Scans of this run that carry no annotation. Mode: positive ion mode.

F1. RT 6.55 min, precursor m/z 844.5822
{"peaks": {"844.581": 999,"842.105": 59,"842.608": 48,"186.120": 20,"117.087": 19,"175.133": 19,"244.166": 19,"621.415": 16,"447.288": 16,"841.524": 16,"679.471": 15,"841.070": 15,"841.602": 15,"841.911": 13,"227.202": 13,"302.208": 12,"840.657": 12,"842.255": 11}}

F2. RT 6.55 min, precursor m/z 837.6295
{"peaks": {"227.200": 999,"255.231": 968,"186.122": 814,"244.165": 620,"389.253": 598,"117.087": 565,"505.334": 547,"175.131": 511,"621.417": 503,"679.461": 501,"563.377": 495,"215.145": 479,"447.293": 470,"273.186": 450,"157.101": 388,"737.503": 325,"795.542": 297,"302.211": 286}}

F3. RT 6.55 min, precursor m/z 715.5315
{"peaks": {"715.533": 999,"713.481": 54,"713.961": 27,"227.177": 26,"197.159": 26,"133.080": 23,"713.414": 21,"712.479": 21,"204.085": 20,"711.573": 19,"220.132": 18,"265.113": 18,"295.254": 17,"283.265": 17,"312.291": 17,"166.120": 16,"712.574": 16,"639.277": 15}}

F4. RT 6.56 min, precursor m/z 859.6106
{"peaks": {"859.611": 999,"855.658": 20,"856.656": 18,"857.662": 12,"227.201": 11,"199.168": 9,"302.208": 8,"117.089": 7,"331.228": 6,"186.123": 6,"256.234": 6,"244.166": 5}}

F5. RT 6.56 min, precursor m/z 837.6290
{"peaks": {"227.200": 999,"255.231": 895,"186.122": 755,"215.144": 748,"563.374": 665,"621.418": 614,"505.335": 583,"175.130": 564,"447.295": 550,"244.164": 544,"389.253": 463,"273.187": 460,"117.087": 458,"679.459": 401,"737.503": 341,"795.544": 330,"157.101": 325,"101.091": 299}}

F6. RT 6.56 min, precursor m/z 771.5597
{"peaks": {"771.559": 999,"769.622": 38,"767.594": 32,"769.670": 31,"769.544": 25,"137.103": 24,"175.131": 23,"227.200": 21,"309.279": 18,"768.618": 16,"768.596": 16,"307.262": 13,"291.220": 12,"101.088": 12,"768.504": 11,"99.076": 10,"212.998": 10,"543.349": 10}}

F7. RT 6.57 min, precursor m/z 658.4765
{"peaks": {"173.152": 999,"243.176": 621,"214.155": 597,"231.193": 413,"272.196": 361,"117.087": 331,"551.336": 235,"115.107": 227,"185.132": 197,"429.286": 167,"607.390": 150,"348.281": 145,"174.155": 137,"81.025": 134,"175.127": 134,"487.323": 131,"213.121": 129,"301.216": 129}}

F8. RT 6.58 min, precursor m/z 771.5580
{"peaks": {"771.560": 999,"769.613": 28,"769.668": 20,"768.609": 19,"767.604": 16,"227.198": 12,"175.130": 10,"307.261": 10,"87.039": 8,"117.086": 7,"411.365": 6,"186.121": 6,"166.126": 6,"337.234": 6,"341.346": 5,"99.076": 5}}

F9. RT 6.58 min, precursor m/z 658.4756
{"peaks": {"173.151": 999,"115.108": 915,"117.088": 646,"214.154": 581,"231.196": 517,"243.177": 422,"81.025": 396,"175.132": 342,"429.282": 282,"185.132": 241,"272.207": 177,"495.279": 170,"656.500": 166,"349.259": 157,"655.497": 157,"233.172": 155,"289.239": 149,"369.265": 121}}

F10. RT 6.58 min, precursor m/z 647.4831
{"peaks": {"117.087": 999,"337.104": 772,"175.132": 759,"173.152": 650,"115.107": 538,"233.173": 457,"367.356": 286,"101.091": 209,"118.091": 162,"645.503": 154,"137.106": 108,"291.216": 102,"174.144": 100,"644.718": 97,"283.263": 93,"255.230": 89,"171.132": 81,"337.156": 81}}

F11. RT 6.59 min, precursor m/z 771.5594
{"peaks": {"771.559": 999,"769.613": 16,"227.199": 13,"769.673": 13,"767.604": 12,"768.608": 11,"117.087": 6,"255.235": 6,"233.181": 5}}

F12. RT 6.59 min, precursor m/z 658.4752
{"peaks": {"115.109": 999,"173.151": 976,"214.155": 934,"185.133": 819,"243.177": 780,"231.194": 704,"117.088": 605,"175.132": 454,"272.198": 363,"81.028": 350,"174.155": 329,"233.174": 321,"101.091": 297,"272.695": 266,"330.242": 170,"118.092": 164,"561.419": 162,"429.282": 159}}

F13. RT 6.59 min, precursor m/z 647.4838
{"peaks": {"117.088": 999,"175.131": 924,"115.107": 797,"173.150": 786,"337.105": 516,"233.174": 434,"645.487": 342,"291.218": 211,"349.269": 197,"645.449": 191,"101.091": 166,"118.092": 108,"644.530": 103,"293.230": 99,"116.112": 97,"232.195": 97,"203.159": 96,"407.319": 87}}

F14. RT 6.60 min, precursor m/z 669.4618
{"peaks": {"669.465": 999,"115.108": 80,"666.987": 49,"173.151": 33,"175.126": 32,"185.131": 30,"233.176": 29,"195.144": 28,"133.089": 26,"667.487": 26,"243.174": 25,"231.192": 22,"214.156": 22,"535.409": 22,"265.146": 21,"244.169": 20,"166.122": 19,"447.290": 19}}

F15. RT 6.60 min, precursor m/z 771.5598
{"peaks": {"771.559": 999,"227.202": 15,"769.611": 14,"767.599": 13,"768.609": 12,"769.674": 7,"228.203": 7,"769.505": 6,"255.231": 5}}

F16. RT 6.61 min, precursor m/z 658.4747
{"peaks": {"214.153": 999,"173.152": 755,"115.107": 710,"185.133": 514,"117.088": 342,"174.155": 302,"243.179": 275,"81.025": 247,"231.193": 177,"116.109": 176,"429.280": 148,"175.133": 143,"272.190": 125,"330.240": 125,"233.170": 115,"203.165": 108,"311.222": 108,"485.351": 99}}

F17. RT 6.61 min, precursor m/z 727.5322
{"peaks": {"727.533": 999,"723.578": 26,"724.578": 25,"725.575": 24,"708.585": 15,"227.199": 15,"262.253": 12,"157.118": 10,"307.266": 10,"177.109": 8,"547.532": 8,"117.089": 7,"546.521": 7,"608.414": 7,"175.130": 7,"451.311": 7,"725.529": 6,"256.244": 6}}

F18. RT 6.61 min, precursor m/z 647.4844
{"peaks": {"117.086": 999,"175.132": 556,"115.108": 507,"337.107": 469,"173.150": 324,"233.173": 187,"645.483": 185,"115.071": 150,"291.214": 150,"338.108": 124,"101.092": 97,"234.176": 94,"644.505": 86,"232.198": 77,"133.082": 74,"99.077": 71,"116.113": 70,"367.259": 63}}

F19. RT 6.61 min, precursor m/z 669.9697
{"peaks": {"669.966": 999,"667.490": 148,"666.995": 69,"166.125": 67,"233.175": 63,"667.540": 56,"108.080": 49,"215.145": 48,"174.155": 41,"667.984": 40,"175.131": 38,"272.199": 37,"173.156": 36,"115.103": 34,"214.157": 33,"668.336": 33,"137.101": 33,"244.164": 32}}

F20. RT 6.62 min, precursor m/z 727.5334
{"peaks": {"727.533": 999,"724.578": 15,"307.264": 13,"255.232": 8,"175.134": 7,"265.164": 7,"725.585": 6,"723.579": 6,"117.090": 6,"262.257": 5,"227.203": 5,"724.494": 5}}

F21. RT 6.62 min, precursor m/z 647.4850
{"peaks": {"117.088": 999,"173.152": 609,"175.130": 502,"115.109": 485,"337.105": 435,"233.171": 188,"645.493": 174,"115.071": 166,"645.465": 130,"101.091": 112,"407.296": 92,"176.136": 85,"231.191": 83,"137.102": 59,"145.119": 57,"195.101": 53,"624.450": 52,"367.268": 49}}

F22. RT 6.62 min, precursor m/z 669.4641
{"peaks": {"669.466": 999,"667.492": 72,"214.155": 70,"117.088": 62,"115.106": 47,"667.555": 41,"177.116": 27,"309.167": 25,"620.403": 24,"173.151": 23,"185.132": 23,"301.220": 23,"133.086": 20,"168.153": 17,"666.977": 17,"101.091": 17,"214.099": 17,"660.519": 17}}

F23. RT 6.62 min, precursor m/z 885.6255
{"peaks": {"885.627": 999,"882.530": 454,"881.527": 436,"883.528": 202,"882.077": 191,"171.134": 110,"883.690": 86,"227.200": 56,"883.084": 50,"133.085": 41,"175.129": 38,"881.681": 32,"177.110": 32,"172.139": 26,"281.248": 24,"89.052": 21,"825.638": 20,"884.075": 20}}

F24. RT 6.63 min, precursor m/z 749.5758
{"peaks": {"255.233": 999,"227.200": 959,"256.235": 186,"283.264": 157,"228.207": 114,"233.173": 100,"117.087": 87,"199.171": 86,"166.125": 78,"145.085": 75,"749.572": 72,"133.085": 67,"159.136": 56,"229.213": 51,"175.135": 51,"679.454": 45,"89.054": 44,"195.148": 44}}

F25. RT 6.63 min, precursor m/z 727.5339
{"peaks": {"727.533": 999,"724.575": 12,"227.195": 11,"725.587": 9,"228.205": 8,"723.578": 8,"115.069": 6,"195.801": 5}}

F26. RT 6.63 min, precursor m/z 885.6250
{"peaks": {"885.628": 999,"881.577": 145,"881.520": 140,"882.575": 136,"882.076": 135,"882.534": 107,"883.682": 79,"171.135": 71,"883.081": 67,"883.527": 34,"117.088": 34,"227.199": 24,"883.626": 24,"159.116": 20,"161.116": 16,"113.060": 16,"203.124": 16,"291.214": 15}}

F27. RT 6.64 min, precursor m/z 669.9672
{"peaks": {"669.966": 999,"173.156": 80,"115.108": 59,"667.504": 58,"505.346": 53,"117.085": 42,"108.085": 36,"166.132": 35,"357.094": 33,"666.982": 33,"667.457": 32,"361.218": 31,"423.364": 30,"133.080": 29,"158.987": 29,"272.190": 29,"619.428": 29,"365.133": 28}}

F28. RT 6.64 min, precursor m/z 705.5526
{"peaks": {"227.199": 999,"255.232": 999,"365.137": 301,"228.203": 255,"256.236": 218,"117.088": 156,"283.263": 118,"199.169": 114,"417.335": 81,"284.262": 79,"175.125": 63,"166.124": 62,"303.122": 62,"505.337": 58,"101.092": 53,"703.462": 53,"366.138": 50,"309.278": 49}}

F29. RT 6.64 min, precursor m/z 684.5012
{"peaks": {"684.511": 999,"117.087": 499,"233.174": 275,"175.130": 167,"108.082": 136,"195.143": 127,"157.117": 108,"204.154": 106,"291.218": 100,"133.082": 99,"307.261": 96,"137.105": 94,"99.075": 83,"407.290": 82,"115.072": 79,"87.038": 75,"166.128": 72,"426.319": 71}}

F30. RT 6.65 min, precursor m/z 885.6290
{"peaks": {"885.628": 999,"882.079": 141,"883.681": 116,"881.581": 106,"882.579": 82,"227.199": 73,"883.596": 38,"117.087": 34,"171.136": 28,"175.131": 22,"89.054": 22,"233.180": 22,"883.066": 15,"149.074": 15,"247.093": 14,"845.933": 14,"457.858": 13,"487.317": 13}}

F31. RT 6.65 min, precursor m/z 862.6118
{"peaks": {"859.569": 999,"860.069": 864,"860.575": 720,"171.137": 437,"175.131": 433,"861.067": 317,"859.081": 315,"227.202": 308,"117.087": 245,"244.163": 231,"215.146": 226,"233.170": 222,"858.584": 218,"858.684": 218,"859.674": 203,"621.408": 195,"281.246": 162,"302.216": 144}}

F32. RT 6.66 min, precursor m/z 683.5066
{"peaks": {"683.508": 999,"117.087": 178,"175.131": 116,"233.175": 97,"291.216": 47,"115.073": 44,"366.141": 43,"137.104": 42,"108.082": 42,"166.126": 41,"157.119": 33,"87.039": 30,"307.271": 29,"680.547": 28,"101.092": 26,"337.106": 25,"204.148": 24,"365.134": 23}}

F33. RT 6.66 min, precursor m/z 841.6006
{"peaks": {"841.602": 999,"838.510": 375,"837.499": 251,"839.503": 210,"838.058": 165,"837.541": 162,"171.137": 119,"839.660": 61,"227.199": 43,"839.576": 42,"133.085": 26,"175.130": 26,"127.105": 23,"839.063": 20,"837.657": 18,"172.141": 16}}

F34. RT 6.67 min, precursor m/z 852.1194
{"peaks": {"175.131": 999,"233.173": 877,"117.088": 787,"115.070": 748,"291.220": 589,"171.136": 463,"262.196": 418,"137.104": 367,"283.265": 288,"108.081": 259,"204.151": 257,"349.261": 235,"87.040": 218,"483.354": 216,"158.126": 196,"195.149": 190,"166.124": 169,"253.197": 169}}

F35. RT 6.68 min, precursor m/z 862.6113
{"peaks": {"859.575": 999,"273.185": 670,"186.123": 643,"233.173": 634,"859.076": 634,"860.069": 624,"858.578": 594,"175.131": 580,"215.143": 575,"860.571": 527,"302.208": 523,"360.249": 395,"244.165": 394,"99.075": 371,"679.462": 367,"117.088": 360,"737.499": 354,"389.253": 346}}

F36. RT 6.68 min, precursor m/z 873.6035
{"peaks": {"873.604": 999,"871.628": 88,"871.116": 76,"869.640": 33,"737.502": 31,"227.197": 31,"244.164": 27,"331.226": 20,"215.145": 20,"309.279": 18,"621.414": 18,"87.038": 17,"447.291": 17,"157.102": 17,"186.126": 14,"870.096": 14,"870.605": 14,"679.471": 13}}

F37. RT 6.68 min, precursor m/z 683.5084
{"peaks": {"683.508": 999,"175.131": 169,"117.087": 111,"366.140": 67,"233.171": 61,"227.202": 60,"108.082": 46,"137.105": 40,"157.120": 37,"365.137": 34,"166.124": 33,"338.111": 28,"81.064": 27,"87.038": 23,"681.544": 22,"337.106": 20,"115.069": 20,"680.548": 20}}

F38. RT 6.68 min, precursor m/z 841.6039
{"peaks": {"841.599": 999,"838.057": 376,"837.556": 278,"838.557": 201,"839.653": 117,"839.058": 79,"171.137": 51,"227.199": 47,"839.514": 41,"839.540": 41,"228.205": 25,"89.054": 22,"342.346": 22,"176.132": 20,"235.161": 20,"840.044": 20,"255.216": 19,"233.173": 18}}

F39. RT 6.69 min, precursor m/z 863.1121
{"peaks": {"244.165": 999,"273.187": 909,"302.208": 902,"215.146": 831,"859.578": 816,"186.122": 790,"859.083": 768,"447.293": 694,"331.228": 634,"175.131": 619,"117.088": 609,"99.076": 584,"621.417": 544,"233.173": 516,"101.093": 485,"505.340": 466,"679.461": 446,"563.377": 443}}

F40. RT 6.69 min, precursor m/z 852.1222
{"peaks": {"233.175": 999,"175.131": 954,"117.087": 829,"204.152": 560,"291.217": 474,"262.194": 460,"137.104": 427,"108.082": 417,"115.072": 350,"166.127": 291,"99.076": 278,"195.145": 260,"349.256": 240,"101.092": 239,"367.271": 225,"157.121": 206,"320.235": 205,"407.299": 202}}

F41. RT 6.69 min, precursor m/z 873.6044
{"peaks": {"873.603": 999,"871.625": 53,"871.122": 52,"870.620": 24,"863.114": 20,"505.333": 19,"621.416": 19,"215.145": 17,"157.120": 16,"101.089": 16,"869.635": 16,"175.131": 15,"796.543": 15,"309.286": 14,"227.194": 12,"302.710": 10,"563.367": 10,"233.179": 10}}

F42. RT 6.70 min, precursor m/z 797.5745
{"peaks": {"797.576": 999,"793.474": 344,"794.475": 342,"795.477": 185,"171.136": 113,"794.032": 74,"795.627": 54,"227.198": 46,"281.249": 30,"157.120": 28,"175.129": 27,"117.087": 23,"133.082": 21,"409.268": 19,"186.129": 18,"273.184": 15,"447.295": 15,"89.054": 15}}

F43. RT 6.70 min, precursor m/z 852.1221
{"peaks": {"233.174": 999,"175.132": 998,"117.087": 735,"204.153": 540,"291.217": 510,"262.196": 464,"137.104": 460,"108.083": 363,"99.076": 328,"115.071": 311,"101.092": 299,"157.120": 288,"320.238": 278,"166.126": 260,"349.261": 231,"234.178": 211,"87.038": 174,"195.148": 171}}

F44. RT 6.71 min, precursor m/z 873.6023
{"peaks": {"873.602": 999,"871.625": 54,"871.124": 49,"621.413": 30,"186.121": 23,"447.293": 21,"505.336": 19,"737.505": 17,"157.119": 15,"870.629": 15,"175.129": 12,"870.124": 12,"563.369": 11,"795.542": 11,"872.038": 11,"738.497": 11,"869.607": 10,"309.282": 10}}

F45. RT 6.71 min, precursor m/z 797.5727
{"peaks": {"797.573": 999,"794.477": 484,"793.478": 396,"795.476": 305,"794.025": 257,"171.135": 246,"795.644": 93,"227.200": 68,"117.087": 46,"795.022": 42,"273.187": 34,"175.131": 32,"177.114": 31,"235.158": 31,"795.597": 25,"127.108": 24,"172.150": 24,"467.816": 22}}

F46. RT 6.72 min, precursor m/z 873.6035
{"peaks": {"873.603": 999,"871.624": 85,"871.123": 84,"679.463": 19,"186.125": 12,"795.538": 11,"175.131": 11,"869.647": 10,"302.208": 10,"621.409": 10,"233.176": 9,"273.182": 9,"331.225": 9,"206.140": 8,"737.498": 8,"870.623": 8,"853.589": 7,"215.144": 7}}

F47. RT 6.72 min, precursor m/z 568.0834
{"peaks": {"117.086": 999,"411.363": 940,"108.082": 843,"87.039": 435,"115.070": 404,"137.102": 350,"166.124": 324,"412.366": 305,"175.131": 269,"99.075": 263,"233.173": 259,"118.091": 192,"485.374": 174,"565.494": 119,"251.176": 105,"282.284": 103,"101.093": 99,"157.101": 87}}

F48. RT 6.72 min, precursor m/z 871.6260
{"peaks": {"871.625": 999,"867.612": 959,"868.613": 709,"679.457": 477,"869.659": 465,"563.380": 425,"186.120": 382,"227.197": 370,"175.126": 344,"793.518": 327,"505.332": 324,"157.102": 316,"680.458": 316,"447.293": 310,"87.039": 287,"737.497": 267,"868.685": 255,"870.116": 250}}

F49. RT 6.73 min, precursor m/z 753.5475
{"peaks": {"753.549": 999,"750.450": 99,"750.000": 95,"750.507": 84,"751.452": 72,"227.201": 66,"171.140": 61,"117.086": 59,"409.269": 56,"496.331": 39,"447.283": 32,"137.106": 32,"115.073": 29,"749.441": 27,"195.146": 27,"749.498": 26,"89.055": 25,"448.298": 24}}

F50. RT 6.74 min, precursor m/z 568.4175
{"peaks": {"411.363": 999,"117.087": 582,"108.081": 353,"175.133": 336,"412.362": 246,"166.126": 217,"485.391": 196,"137.104": 155,"233.173": 155,"486.381": 129,"157.121": 128,"87.038": 125,"115.072": 123,"215.166": 86,"282.281": 85,"407.298": 81,"101.093": 80,"483.359": 73}}

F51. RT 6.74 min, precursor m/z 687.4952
{"peaks": {"117.087": 999,"175.132": 763,"233.176": 593,"99.075": 300,"108.081": 273,"137.103": 264,"166.125": 217,"87.038": 213,"115.107": 173,"173.153": 151,"195.146": 149,"101.091": 147,"115.072": 140,"227.201": 137,"204.154": 127,"199.173": 122,"157.119": 121,"273.185": 113}}

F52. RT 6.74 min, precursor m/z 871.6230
{"peaks": {"871.621": 999,"867.607": 482,"868.666": 472,"868.631": 437,"505.329": 405,"869.661": 334,"215.146": 314,"157.100": 312,"853.576": 271,"795.537": 267,"255.226": 252,"679.465": 241,"737.509": 230,"175.129": 205,"621.416": 202,"227.204": 200,"563.378": 200,"117.088": 187}}

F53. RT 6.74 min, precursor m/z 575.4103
{"peaks": {"412.367": 999,"108.080": 345,"411.362": 271,"117.086": 240,"233.173": 239,"186.124": 192,"175.130": 190,"575.411": 180,"447.292": 165,"81.028": 153,"505.347": 149,"101.094": 130,"215.151": 120,"244.157": 118,"87.040": 112,"273.186": 112,"115.071": 109,"137.102": 101}}

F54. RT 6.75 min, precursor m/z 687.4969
{"peaks": {"117.086": 999,"175.130": 829,"233.174": 705,"108.082": 542,"166.125": 328,"195.149": 298,"137.104": 292,"185.132": 254,"115.072": 236,"214.154": 229,"291.215": 227,"99.076": 219,"87.038": 216,"115.108": 207,"176.137": 185,"157.122": 173,"173.152": 157,"272.197": 147}}

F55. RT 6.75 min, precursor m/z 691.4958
{"peaks": {"166.128": 999,"175.130": 805,"117.087": 794,"108.081": 648,"215.147": 617,"505.337": 529,"137.103": 504,"186.125": 462,"291.214": 421,"233.175": 387,"689.507": 360,"199.169": 357,"447.291": 313,"195.802": 304,"227.201": 280,"115.073": 266,"177.109": 257,"195.151": 257}}

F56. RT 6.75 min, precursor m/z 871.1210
{"peaks": {"871.118": 999,"447.294": 585,"867.620": 488,"868.624": 461,"737.498": 444,"244.164": 441,"215.142": 432,"563.385": 426,"679.460": 420,"227.202": 379,"621.411": 359,"868.668": 332,"389.251": 317,"269.246": 250,"869.576": 247,"505.332": 241,"622.412": 232,"795.547": 229}}

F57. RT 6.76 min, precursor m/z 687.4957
{"peaks": {"117.088": 999,"175.131": 883,"108.082": 643,"233.175": 521,"137.102": 446,"115.109": 354,"99.077": 333,"115.071": 323,"173.152": 301,"214.154": 297,"185.134": 260,"166.127": 251,"101.093": 238,"195.147": 234,"157.119": 227,"243.178": 223,"87.039": 197,"291.217": 179}}

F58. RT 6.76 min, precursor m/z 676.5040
{"peaks": {"365.137": 999,"117.087": 684,"337.103": 488,"115.109": 373,"175.129": 314,"173.153": 277,"116.109": 123,"174.143": 99,"101.091": 94,"233.174": 92,"291.227": 82,"437.174": 74,"231.157": 72,"146.102": 67,"231.205": 55,"366.132": 54,"173.118": 52,"338.104": 50}}

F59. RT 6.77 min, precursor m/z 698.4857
{"peaks": {"698.486": 999,"438.289": 102,"117.088": 81,"81.027": 78,"696.010": 71,"496.324": 65,"325.219": 63,"409.268": 58,"467.315": 54,"267.173": 53,"409.769": 53,"696.515": 52,"447.286": 50,"215.137": 47,"186.122": 46,"305.872": 44,"351.225": 44,"505.339": 39}}

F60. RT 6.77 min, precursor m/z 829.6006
{"peaks": {"829.599": 999,"827.564": 34,"227.206": 29,"175.130": 28,"233.175": 27,"825.638": 27,"117.086": 25,"137.104": 22,"157.104": 22,"235.168": 21,"101.091": 20,"244.170": 20,"826.636": 19,"228.202": 18,"825.595": 18,"749.501": 17,"826.942": 17,"255.231": 16}}

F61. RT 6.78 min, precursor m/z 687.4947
{"peaks": {"117.087": 999,"175.131": 712,"108.082": 574,"233.174": 569,"173.151": 565,"214.154": 464,"137.104": 418,"115.072": 342,"185.133": 320,"166.125": 317,"115.107": 298,"81.026": 290,"99.075": 289,"87.040": 246,"157.120": 239,"243.177": 225,"101.092": 197,"272.196": 195}}

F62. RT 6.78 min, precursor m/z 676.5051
{"peaks": {"365.138": 999,"337.106": 694,"117.087": 691,"175.131": 488,"173.151": 431,"115.109": 421,"176.135": 138,"233.175": 138,"101.092": 115,"174.153": 109,"366.138": 99,"291.223": 86,"199.168": 77,"99.080": 70,"255.235": 69,"232.186": 64,"174.134": 59,"643.573": 55}}

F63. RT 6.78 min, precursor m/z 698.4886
{"peaks": {"698.483": 999,"186.127": 88,"438.289": 70,"496.328": 64,"199.170": 58,"505.331": 56,"467.310": 56,"496.837": 53,"81.025": 50,"467.812": 48,"313.198": 47,"389.251": 46,"247.831": 44,"117.089": 42,"563.375": 39,"695.419": 39,"173.150": 38,"267.178": 37}}

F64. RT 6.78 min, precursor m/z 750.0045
{"peaks": {"750.002": 999,"171.136": 323,"283.260": 239,"747.532": 166,"747.021": 161,"195.148": 110,"227.197": 109,"137.107": 108,"117.087": 98,"505.338": 91,"108.083": 89,"233.175": 83,"175.130": 78,"166.124": 75,"284.264": 74,"389.255": 65,"99.077": 58,"157.099": 54}}

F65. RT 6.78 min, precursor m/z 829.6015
{"peaks": {"829.599": 999,"157.122": 39,"825.653": 31,"115.071": 24,"826.653": 24,"117.082": 19,"197.153": 19,"471.786": 18,"827.534": 18,"176.790": 17,"339.103": 15,"177.112": 15,"371.241": 15,"826.526": 15,"270.244": 15,"204.157": 13,"260.175": 13,"206.146": 13}}

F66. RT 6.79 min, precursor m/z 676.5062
{"peaks": {"117.087": 999,"365.135": 901,"175.132": 813,"173.151": 792,"115.108": 771,"233.174": 536,"337.104": 462,"366.136": 251,"174.146": 202,"116.113": 191,"115.072": 164,"234.176": 139,"101.092": 123,"204.152": 119,"231.197": 119,"118.088": 100,"291.212": 98,"199.167": 91}}

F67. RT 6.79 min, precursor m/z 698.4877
{"peaks": {"698.487": 999,"438.788": 92,"117.090": 77,"696.016": 77,"175.135": 65,"186.120": 61,"496.325": 57,"247.834": 56,"267.179": 54,"438.283": 50,"409.769": 50,"696.481": 49,"99.076": 49,"525.349": 48,"157.101": 46,"467.302": 44,"563.383": 43,"621.422": 43}}

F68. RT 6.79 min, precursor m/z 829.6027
{"peaks": {"829.603": 999,"827.572": 43,"117.088": 40,"827.651": 30,"825.645": 29,"309.266": 27,"291.210": 24,"826.665": 24,"157.121": 23,"737.496": 23,"686.211": 22,"115.073": 19,"827.520": 19,"159.135": 18,"593.365": 18,"648.341": 18,"221.133": 18,"825.536": 18}}

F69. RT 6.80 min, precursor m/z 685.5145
{"peaks": {"117.087": 999,"683.458": 776,"175.132": 677,"108.083": 531,"233.175": 519,"683.965": 478,"214.155": 391,"173.153": 378,"243.175": 322,"87.039": 304,"115.108": 292,"137.104": 264,"291.214": 255,"99.076": 247,"101.091": 208,"231.197": 208,"185.132": 207,"483.348": 183}}

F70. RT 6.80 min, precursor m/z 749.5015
{"peaks": {"749.503": 999,"171.137": 350,"227.197": 342,"747.545": 310,"233.176": 267,"117.087": 251,"175.131": 207,"747.025": 207,"215.147": 199,"166.128": 151,"291.221": 151,"621.421": 139,"108.081": 131,"244.178": 127,"225.182": 121,"337.913": 119,"283.268": 117,"99.075": 113}}

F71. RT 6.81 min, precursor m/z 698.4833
{"peaks": {"698.488": 999,"696.513": 121,"247.829": 103,"696.014": 74,"117.088": 74,"227.201": 71,"467.309": 68,"409.268": 68,"305.873": 61,"233.172": 59,"438.288": 57,"380.241": 54,"496.334": 53,"267.179": 46,"467.811": 44,"306.207": 42,"157.099": 41,"286.860": 41}}

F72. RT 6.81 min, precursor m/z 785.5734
{"peaks": {"785.575": 999,"175.132": 86,"117.088": 78,"233.177": 43,"781.613": 38,"99.076": 37,"737.519": 34,"783.582": 33,"782.603": 30,"224.169": 30,"783.527": 26,"101.092": 23,"81.029": 22,"298.881": 22,"291.202": 20,"115.071": 19,"309.270": 19,"108.086": 19}}

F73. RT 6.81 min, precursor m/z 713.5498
{"peaks": {"713.549": 999,"171.136": 276,"227.199": 158,"711.446": 145,"711.526": 137,"117.087": 136,"177.105": 76,"173.151": 74,"302.214": 71,"214.152": 68,"563.375": 68,"291.215": 67,"175.132": 66,"293.210": 65,"108.082": 59,"710.144": 57,"157.124": 55,"233.165": 55}}

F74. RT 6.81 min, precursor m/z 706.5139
{"peaks": {"171.135": 999,"365.136": 747,"117.088": 516,"227.199": 349,"703.500": 283,"137.104": 274,"233.172": 196,"704.462": 149,"366.141": 134,"175.132": 132,"215.162": 126,"232.113": 126,"305.876": 124,"215.143": 120,"89.055": 114,"173.152": 109,"703.395": 103,"679.460": 99}}

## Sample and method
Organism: Homo sapiens
Mass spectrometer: maXis
Run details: material: skin; clinical group: healthy
Study: DrugMetabolism
Accession: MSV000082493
